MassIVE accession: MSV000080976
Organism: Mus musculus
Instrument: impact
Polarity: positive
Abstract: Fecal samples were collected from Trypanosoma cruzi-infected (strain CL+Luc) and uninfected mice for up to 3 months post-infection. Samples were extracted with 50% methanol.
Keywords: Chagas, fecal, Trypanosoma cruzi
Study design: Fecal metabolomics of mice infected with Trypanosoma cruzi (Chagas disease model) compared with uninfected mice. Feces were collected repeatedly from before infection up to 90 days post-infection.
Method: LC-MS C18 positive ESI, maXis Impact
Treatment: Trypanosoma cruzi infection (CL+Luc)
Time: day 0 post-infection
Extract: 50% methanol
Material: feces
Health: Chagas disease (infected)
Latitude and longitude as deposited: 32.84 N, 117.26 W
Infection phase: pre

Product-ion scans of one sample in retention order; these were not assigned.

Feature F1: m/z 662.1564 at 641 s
STRONG (above 50% of base peak) | 117.096, 375.237, 389.254, 431.282, 433.278, 447.295, 489.324, 491.321, 505.335, 549.364, 563.380, 607.404, 621.419
MEDIUM (15-50%) | 175.137, 402.262, 409.269, 438.289, 460.304

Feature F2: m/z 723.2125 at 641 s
STRONG (above 50% of base peak) | 117.096, 175.137, 447.294, 505.335, 721.486
MEDIUM (15-50%) | 99.086, 157.128, 233.179, 389.253, 439.281, 449.275, 468.306, 497.323, 563.378, 621.422, 679.462, 681.440, 721.151

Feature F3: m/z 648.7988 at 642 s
STRONG (above 50% of base peak) | 117.095, 380.249, 389.252, 409.269, 438.289, 447.293, 467.310, 496.333, 505.336, 563.378, 621.420
MEDIUM (15-50%) | 175.137, 351.228, 371.244, 438.793, 467.812, 496.835, 525.354

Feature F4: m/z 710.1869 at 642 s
STRONG (above 50% of base peak) | 117.095, 157.126, 175.137, 447.295, 679.459, 695.453
MEDIUM (15-50%) | 87.050, 233.178, 405.248, 409.272, 438.292, 446.289, 463.287, 475.306, 505.335, 563.376, 579.372, 621.421

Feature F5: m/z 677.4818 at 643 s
STRONG (above 50% of base peak) | 99.086, 117.096, 175.137, 233.178, 389.257, 419.261, 447.293, 496.333, 505.336, 563.372, 621.420
MEDIUM (15-50%) | 157.127, 395.249, 409.271, 424.274, 438.285, 453.296, 525.352

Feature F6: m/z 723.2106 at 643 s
STRONG (above 50% of base peak) | 117.095, 175.136, 233.179, 389.254, 439.284, 447.293, 497.319, 505.338, 563.377, 623.402, 679.462, 721.486
MEDIUM (15-50%) | 99.085, 115.080, 177.118, 438.290, 720.814, 721.148

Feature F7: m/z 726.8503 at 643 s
STRONG (above 50% of base peak) | 99.086, 117.096, 175.136, 380.245, 381.239, 389.252, 391.233, 410.259, 438.291, 439.282, 447.294, 468.304, 497.319, 505.332, 526.347, 563.376, 621.421, 679.460

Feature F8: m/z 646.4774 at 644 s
STRONG (above 50% of base peak) | 117.096, 389.253, 409.268, 438.290, 447.294, 467.310, 505.336, 563.377, 621.419
MEDIUM (15-50%) | 175.137, 186.128, 313.201, 371.241, 380.248, 438.790, 448.297, 467.811, 496.332

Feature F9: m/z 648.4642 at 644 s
STRONG (above 50% of base peak) | 117.095, 380.248, 389.252, 409.268, 438.290, 447.294, 467.311, 505.335, 563.378, 621.418
MEDIUM (15-50%) | 175.136, 186.128, 313.200, 409.771, 438.792, 467.811, 496.332, 622.423

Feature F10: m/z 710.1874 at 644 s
STRONG (above 50% of base peak) | 117.095, 157.126, 175.137, 233.178, 388.246, 389.253, 405.247, 409.269, 417.265, 447.292, 463.289, 467.310, 505.334, 563.376, 621.420, 637.410, 679.461
MEDIUM (15-50%) | 695.453

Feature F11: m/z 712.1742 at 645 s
STRONG (above 50% of base peak) | 117.095, 175.136, 389.253, 417.266, 446.290, 447.292, 467.311, 475.307, 504.327, 505.336, 533.348, 563.378, 621.420, 679.459, 695.453
MEDIUM (15-50%) | 388.243, 409.268, 438.290

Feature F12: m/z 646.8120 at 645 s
STRONG (above 50% of base peak) | 117.096, 389.253, 438.289, 447.295, 505.336, 563.379, 621.418
MEDIUM (15-50%) | 175.137, 186.129, 313.201, 331.212, 380.249, 409.270, 438.794, 467.311, 496.332, 525.355, 622.423

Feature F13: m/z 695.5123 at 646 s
STRONG (above 50% of base peak) | 117.095, 175.136, 389.254, 409.270, 419.266, 424.276, 447.295, 505.337, 563.376, 621.418, 651.431, 679.463
MEDIUM (15-50%) | 157.126, 186.128, 233.178, 453.292, 593.387, 692.472

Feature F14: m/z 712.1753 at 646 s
STRONG (above 50% of base peak) | 99.085, 117.096, 175.138, 380.249, 388.245, 389.254, 417.266, 438.289, 446.290, 447.294, 467.312, 475.310, 475.814, 504.329, 505.337, 563.377, 621.417, 679.458

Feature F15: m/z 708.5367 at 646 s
STRONG (above 50% of base peak) | 117.096, 175.137, 380.251, 388.248, 389.251, 405.248, 409.271, 417.268, 438.293, 446.287, 447.295, 467.312, 475.308, 505.336, 563.379, 621.419, 679.464, 695.455

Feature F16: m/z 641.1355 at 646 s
STRONG (above 50% of base peak) | 117.096, 389.253, 447.294, 505.336, 563.378, 621.420
MEDIUM (15-50%) | 87.049, 108.091, 157.126, 175.137, 186.128, 233.178, 313.201, 331.211, 380.248, 409.271, 438.289, 467.311

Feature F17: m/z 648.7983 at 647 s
STRONG (above 50% of base peak) | 117.096, 389.254, 409.269, 438.293, 447.295, 467.311, 505.337, 563.378, 621.421
MEDIUM (15-50%) | 175.137, 313.202, 351.228, 380.249, 438.792, 496.332, 525.354, 645.680, 645.928

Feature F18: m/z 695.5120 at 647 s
STRONG (above 50% of base peak) | 117.096, 175.137, 389.253, 409.270, 419.265, 424.276, 438.291, 447.294, 453.297, 477.305, 505.336, 535.348, 563.379, 593.387, 621.419, 651.433, 679.462
MEDIUM (15-50%) | 115.080

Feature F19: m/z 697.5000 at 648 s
STRONG (above 50% of base peak) | 117.095, 175.138, 366.235, 389.253, 395.254, 419.263, 424.274, 438.290, 447.295, 453.296, 467.312, 482.319, 505.336, 511.336, 563.376, 593.390, 621.422, 679.462

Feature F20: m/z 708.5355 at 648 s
STRONG (above 50% of base peak) | 117.096, 175.136, 233.178, 389.253, 417.267, 438.293, 446.288, 447.296, 475.309, 496.335, 505.336, 563.374, 621.421, 679.464, 695.457, 706.472
MEDIUM (15-50%) | 405.250, 463.289

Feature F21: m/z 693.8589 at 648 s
STRONG (above 50% of base peak) | 117.095, 175.137, 233.179, 389.254, 395.255, 409.271, 419.264, 424.276, 438.292, 447.296, 453.296, 482.317, 505.336, 563.377, 621.419, 651.432, 679.460
MEDIUM (15-50%) | 593.391

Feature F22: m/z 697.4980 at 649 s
STRONG (above 50% of base peak) | 117.096, 175.136, 389.252, 395.254, 409.270, 419.263, 424.274, 438.293, 447.294, 453.293, 477.305, 482.317, 505.336, 511.338, 563.378, 621.420, 651.430, 679.458

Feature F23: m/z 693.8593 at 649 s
STRONG (above 50% of base peak) | 117.096, 175.138, 361.223, 389.253, 395.254, 409.269, 419.265, 424.274, 438.290, 447.294, 453.296, 477.303, 482.319, 505.335, 563.377, 621.421, 651.430, 679.462

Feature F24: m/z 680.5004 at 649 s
STRONG (above 50% of base peak) | 677.458, 677.708, 677.960
MEDIUM (15-50%) | 117.097, 175.137, 389.251, 409.273, 433.278, 447.295, 467.311, 491.320, 505.337, 607.401, 621.419, 678.212, 678.456, 678.705, 678.950

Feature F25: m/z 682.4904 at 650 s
STRONG (above 50% of base peak) | 99.086, 117.095, 175.137, 233.178, 389.253, 402.262, 409.268, 431.281, 438.291, 438.790, 447.293, 496.330, 505.336, 563.378, 679.458, 680.469, 680.721, 680.973

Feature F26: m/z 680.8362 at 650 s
STRONG (above 50% of base peak) | 117.096, 175.137, 447.296, 496.333, 505.335, 677.459, 677.711, 677.961
MEDIUM (15-50%) | 157.128, 375.239, 389.254, 409.269, 433.280, 438.291, 621.420, 678.212, 678.458, 678.706

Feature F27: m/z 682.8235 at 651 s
STRONG (above 50% of base peak) | 117.095, 375.237, 380.251, 402.261, 409.273, 431.285, 447.294, 460.303, 467.313, 489.325, 491.321, 496.333, 505.338, 621.419, 679.459, 680.467, 680.720, 680.967

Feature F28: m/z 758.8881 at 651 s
STRONG (above 50% of base peak) | 117.096, 175.136, 233.178, 447.292
MEDIUM (15-50%) | 99.085, 115.080, 157.126, 186.130, 389.249, 438.289, 460.304, 505.335, 519.335, 563.379, 679.455, 755.514, 755.842, 756.506

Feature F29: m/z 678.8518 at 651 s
STRONG (above 50% of base peak) | 115.081, 117.095, 175.136, 389.253, 402.261, 431.283, 433.279, 438.289, 447.295, 460.305, 467.312, 491.320, 496.327, 505.334, 563.376, 607.403, 621.421, 665.446

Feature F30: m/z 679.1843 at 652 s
STRONG (above 50% of base peak) | 117.096, 175.137, 375.238, 389.253, 409.272, 431.282, 433.280, 438.291, 447.296, 460.303, 467.311, 489.322, 491.324, 505.338, 563.378, 621.421, 665.444, 677.457

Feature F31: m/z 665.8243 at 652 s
STRONG (above 50% of base peak) | 175.136, 389.253, 409.270, 438.292, 447.295, 505.334, 563.375, 621.418, 662.704, 662.786, 663.119, 663.456
MEDIUM (15-50%) | 117.095, 313.203, 380.249, 467.310, 496.335, 525.349

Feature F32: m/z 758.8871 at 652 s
STRONG (above 50% of base peak) | 99.086, 115.081, 117.095, 157.126, 175.138, 233.176, 447.293, 490.314, 563.380, 737.502
MEDIUM (15-50%) | 432.275, 438.291, 493.305, 505.334, 548.355, 577.384, 667.428, 679.464

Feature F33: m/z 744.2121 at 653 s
STRONG (above 50% of base peak) | 99.086, 117.096, 175.137, 447.297
MEDIUM (15-50%) | 115.080, 133.090, 157.127, 389.249, 409.273, 438.290, 505.335, 563.373, 621.420, 651.426, 737.501, 739.487, 740.833, 741.171

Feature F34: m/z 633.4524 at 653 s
STRONG (above 50% of base peak) | 629.927, 630.177, 630.425, 631.405
MEDIUM (15-50%) | 99.086, 117.094, 133.091, 233.178, 410.257, 446.293, 447.295, 497.321, 504.328, 519.344, 577.374, 623.401, 630.678, 630.922

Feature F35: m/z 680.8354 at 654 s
STRONG (above 50% of base peak) | 117.096, 175.138, 375.240, 389.253, 433.279, 438.291, 447.294, 489.327, 491.320, 505.337, 549.363, 563.380, 607.406, 621.422, 665.448, 677.462, 677.711, 677.965

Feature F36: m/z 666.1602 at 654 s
STRONG (above 50% of base peak) | 117.096, 389.255, 409.270, 438.293, 447.296, 467.313, 505.337, 563.381, 621.421, 663.123
MEDIUM (15-50%) | 175.137, 186.129, 351.228, 380.251, 496.334, 525.351, 554.374, 622.424

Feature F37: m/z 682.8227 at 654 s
STRONG (above 50% of base peak) | 117.096, 389.254, 402.262, 409.271, 431.283, 433.280, 438.291, 447.296, 460.304, 467.313, 489.325, 505.336, 563.379, 607.404, 621.419, 665.445, 679.462, 680.466

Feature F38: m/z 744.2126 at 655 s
STRONG (above 50% of base peak) | 117.096, 175.138, 233.179
MEDIUM (15-50%) | 99.087, 157.126, 381.238, 409.274, 410.261, 447.292, 497.322, 505.338, 507.320, 526.346, 563.380, 621.422, 681.442, 737.504, 739.481

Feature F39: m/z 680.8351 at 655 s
STRONG (above 50% of base peak) | 117.096, 175.137, 375.239, 389.253, 431.282, 433.281, 438.290, 447.294, 460.304, 467.311, 491.320, 505.336, 563.378, 607.403, 621.421, 665.446, 677.712, 677.962

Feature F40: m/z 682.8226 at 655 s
STRONG (above 50% of base peak) | 117.095, 375.237, 380.250, 389.253, 402.263, 409.270, 431.282, 433.279, 438.292, 447.294, 460.305, 489.326, 505.336, 607.402, 621.421, 665.445, 679.461, 680.468

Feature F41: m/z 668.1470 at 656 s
STRONG (above 50% of base peak) | 117.096, 380.248, 389.255, 409.271, 438.291, 447.294, 467.311, 496.333, 505.337, 563.379, 621.419, 666.456
MEDIUM (15-50%) | 175.137, 313.202, 351.228, 438.792, 467.813, 525.357

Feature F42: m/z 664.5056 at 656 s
STRONG (above 50% of base peak) | 380.248, 389.254, 409.270, 438.290, 447.295, 467.312, 496.332, 505.337, 563.379, 621.418
MEDIUM (15-50%) | 117.096, 175.137, 331.211, 409.773, 438.793, 467.812, 525.353, 622.425

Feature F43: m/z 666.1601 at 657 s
STRONG (above 50% of base peak) | 117.096, 389.253, 409.271, 438.291, 447.294, 467.310, 505.334, 563.377, 621.419
MEDIUM (15-50%) | 175.137, 186.127, 233.178, 313.201, 380.249, 438.790, 467.812, 496.331, 525.351

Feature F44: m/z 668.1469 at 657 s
STRONG (above 50% of base peak) | 117.095, 380.247, 389.253, 409.270, 438.289, 447.293, 467.310, 496.332, 505.334, 525.351, 563.377, 621.419
MEDIUM (15-50%) | 175.137, 313.201, 409.769, 438.792, 467.812, 666.452

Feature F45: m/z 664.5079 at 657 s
STRONG (above 50% of base peak) | 117.095, 389.252, 409.270, 438.290, 447.294, 467.312, 496.330, 505.336, 563.377, 621.419
MEDIUM (15-50%) | 175.137, 186.128, 313.201, 380.248, 409.771, 467.812, 496.833, 525.354

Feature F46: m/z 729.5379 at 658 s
STRONG (above 50% of base peak) | 117.095, 175.136, 447.293, 505.334, 563.379, 679.461
MEDIUM (15-50%) | 99.085, 115.080, 233.178, 405.249, 417.269, 438.290, 446.289, 463.290, 475.308, 521.333, 533.344, 695.455

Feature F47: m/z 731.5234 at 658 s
STRONG (above 50% of base peak) | 99.085, 117.095, 157.126, 175.136, 186.128, 389.253, 409.268, 417.266, 438.286, 446.288, 447.293, 475.308, 504.326, 505.334, 533.350, 563.373, 679.461, 695.457

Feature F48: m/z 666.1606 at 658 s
STRONG (above 50% of base peak) | 117.096, 380.248, 389.253, 409.268, 438.290, 447.295, 467.311, 505.335, 563.376, 621.419
MEDIUM (15-50%) | 175.137, 313.202, 331.212, 438.791, 467.813, 496.331, 525.353, 622.424

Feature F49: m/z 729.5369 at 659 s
STRONG (above 50% of base peak) | 99.085, 115.080, 117.095, 157.127, 175.137, 409.268, 447.294, 475.308, 505.336, 563.376, 621.417, 679.462, 695.456
MEDIUM (15-50%) | 233.179, 389.250, 438.290, 446.286, 463.290

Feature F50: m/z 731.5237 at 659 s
STRONG (above 50% of base peak) | 99.085, 117.096, 175.137, 380.252, 389.252, 405.248, 409.270, 417.265, 446.287, 447.295, 467.309, 475.309, 505.331, 533.349, 562.374, 563.377, 621.417, 679.465

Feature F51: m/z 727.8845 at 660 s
STRONG (above 50% of base peak) | 117.096, 157.126, 175.138, 233.178, 389.252, 417.264, 438.290, 446.286, 447.295, 475.308, 504.329, 505.333, 563.377, 621.418, 695.456, 725.487
MEDIUM (15-50%) | 533.348, 679.461

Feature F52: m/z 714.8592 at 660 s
STRONG (above 50% of base peak) | 117.095, 175.137, 380.248, 389.254, 419.263, 424.275, 438.290, 447.293, 453.296, 477.305, 482.318, 505.335, 535.347, 563.378, 621.419, 651.426, 679.461, 709.470

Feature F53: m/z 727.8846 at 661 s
STRONG (above 50% of base peak) | 117.095, 175.137, 405.249, 438.290, 447.295, 475.306, 505.335, 533.354, 563.378, 621.421, 679.459, 725.491
MEDIUM (15-50%) | 157.124, 380.247, 389.253, 417.267, 467.311, 504.330

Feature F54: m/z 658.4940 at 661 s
STRONG (above 50% of base peak) | 117.095, 175.138, 233.179, 389.250, 409.267, 438.290, 447.293, 467.311, 505.334, 563.380, 621.421, 655.449, 655.700, 655.945
MEDIUM (15-50%) | 380.249, 409.771, 467.814, 496.334

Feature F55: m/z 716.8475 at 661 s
STRONG (above 50% of base peak) | 117.096, 175.136, 389.251, 395.255, 409.271, 419.264, 424.274, 438.289, 447.296, 453.297, 482.316, 505.335, 511.339, 540.359, 621.419, 651.433, 679.459, 714.483

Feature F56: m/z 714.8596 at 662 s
STRONG (above 50% of base peak) | 117.095, 175.138, 233.179, 389.252, 419.265, 424.276, 438.291, 447.293, 467.314, 477.305, 482.315, 505.337, 535.347, 563.378, 621.421, 651.430, 679.460, 709.473

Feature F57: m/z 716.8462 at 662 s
STRONG (above 50% of base peak) | 117.096, 361.221, 389.253, 395.254, 409.268, 424.276, 438.292, 447.295, 453.295, 467.310, 482.317, 505.335, 511.336, 563.375, 621.416, 651.431, 679.464, 709.470

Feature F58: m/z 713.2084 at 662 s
STRONG (above 50% of base peak) | 117.096, 175.137, 389.253, 395.253, 419.263, 424.275, 438.291, 447.295, 453.296, 477.306, 482.319, 505.335, 511.336, 563.377, 593.389, 621.420, 679.460, 709.474

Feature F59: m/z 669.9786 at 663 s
STRONG (above 50% of base peak) | 667.457, 667.792, 668.126
MEDIUM (15-50%) | 668.461

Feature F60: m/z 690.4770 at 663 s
STRONG (above 50% of base peak) | 667.456, 667.792, 668.125
MEDIUM (15-50%) | 668.461, 686.800, 687.137, 687.477, 688.224, 688.468, 688.715
WEAK (below 15%) | 117.096, 668.795, 670.951, 671.193, 687.812, 687.969, 688.150, 688.974

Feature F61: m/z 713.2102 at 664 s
STRONG (above 50% of base peak) | 117.096, 175.137, 389.253, 409.269, 419.264, 424.276, 438.291, 447.294, 453.297, 477.306, 482.316, 505.336, 563.379, 593.388, 621.422, 651.432, 679.461, 709.473

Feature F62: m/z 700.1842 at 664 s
STRONG (above 50% of base peak) | 117.096, 175.138, 233.179, 389.254, 431.277, 433.279, 438.291, 447.294, 489.329, 505.336, 549.359, 621.422, 665.445, 679.461, 697.146
MEDIUM (15-50%) | 460.304, 491.318, 698.454

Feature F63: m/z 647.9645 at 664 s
STRONG (above 50% of base peak) | 87.050, 157.126, 175.138, 186.127, 363.204, 389.252, 417.269, 447.292, 467.305, 490.318, 497.323, 505.331, 525.350, 563.373, 644.690, 644.933, 645.186, 645.428

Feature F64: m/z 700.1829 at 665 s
STRONG (above 50% of base peak) | 99.086, 117.096, 175.138, 233.179, 389.255, 402.261, 431.282, 433.280, 438.293, 447.299, 460.306, 467.311, 505.338, 525.353, 563.380, 621.424, 665.449, 679.462

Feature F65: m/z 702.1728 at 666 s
STRONG (above 50% of base peak) | 117.096, 175.136, 389.255, 402.263, 409.271, 431.286, 438.292, 447.295, 460.303, 467.313, 489.326, 491.322, 496.338, 563.379, 621.423, 665.447, 679.466, 699.477

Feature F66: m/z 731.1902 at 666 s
STRONG (above 50% of base peak) | 99.086, 117.096, 175.138, 389.251, 405.252, 409.270, 417.266, 438.292, 447.294, 475.311, 496.329, 504.328, 505.336, 533.357, 563.378, 679.464, 695.460, 729.481

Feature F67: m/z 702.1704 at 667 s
STRONG (above 50% of base peak) | 117.095, 175.137, 375.237, 402.260, 409.269, 431.280, 433.279, 438.290, 447.295, 460.306, 467.310, 489.325, 491.320, 505.335, 563.379, 621.419, 665.448, 679.461

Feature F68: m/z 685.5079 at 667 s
STRONG (above 50% of base peak) | 621.420, 682.465
MEDIUM (15-50%) | 117.095, 380.253, 389.254, 409.270, 438.291, 447.295, 467.314, 496.333, 496.833, 505.336, 563.380, 667.459, 667.792, 679.459, 682.132, 682.803

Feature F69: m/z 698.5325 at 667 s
STRONG (above 50% of base peak) | 117.096, 175.137, 233.179, 375.237, 389.254, 402.262, 409.269, 431.285, 438.291, 447.296, 460.301, 467.310, 489.323, 505.336, 607.406, 621.421, 665.448, 679.464

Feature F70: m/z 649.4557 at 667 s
STRONG (above 50% of base peak) | 117.096, 438.287, 554.373, 647.440
MEDIUM (15-50%) | 87.050, 133.091, 233.177, 359.222, 409.270, 447.290, 453.299, 467.309, 496.330, 497.324, 504.332, 525.346, 612.412, 621.417

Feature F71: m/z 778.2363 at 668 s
STRONG (above 50% of base peak) | 117.096, 157.123, 175.136, 461.291
MEDIUM (15-50%) | 99.086, 177.117, 233.181, 432.271, 435.257, 438.296, 447.296, 467.313, 505.333, 525.348, 577.374, 621.417, 725.463, 737.513

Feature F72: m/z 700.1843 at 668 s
STRONG (above 50% of base peak) | 117.095, 175.137, 375.236, 389.253, 431.281, 433.277, 447.294, 460.301, 489.322, 491.318, 505.335, 621.418, 665.444, 679.457
MEDIUM (15-50%) | 402.262, 467.308, 563.377, 607.400

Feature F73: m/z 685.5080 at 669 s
STRONG (above 50% of base peak) | 117.096, 175.137, 389.253, 409.268, 438.290, 447.295, 467.311, 496.332, 505.336, 563.378, 621.419, 679.456, 682.460
MEDIUM (15-50%) | 87.050, 380.246, 438.790, 467.812, 496.832

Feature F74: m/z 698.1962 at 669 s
STRONG (above 50% of base peak) | 117.096, 175.136, 389.252, 402.263, 431.283, 433.278, 438.290, 447.293, 460.305, 489.324, 491.317, 505.333, 549.364, 563.376, 607.401, 621.421, 665.444, 679.459
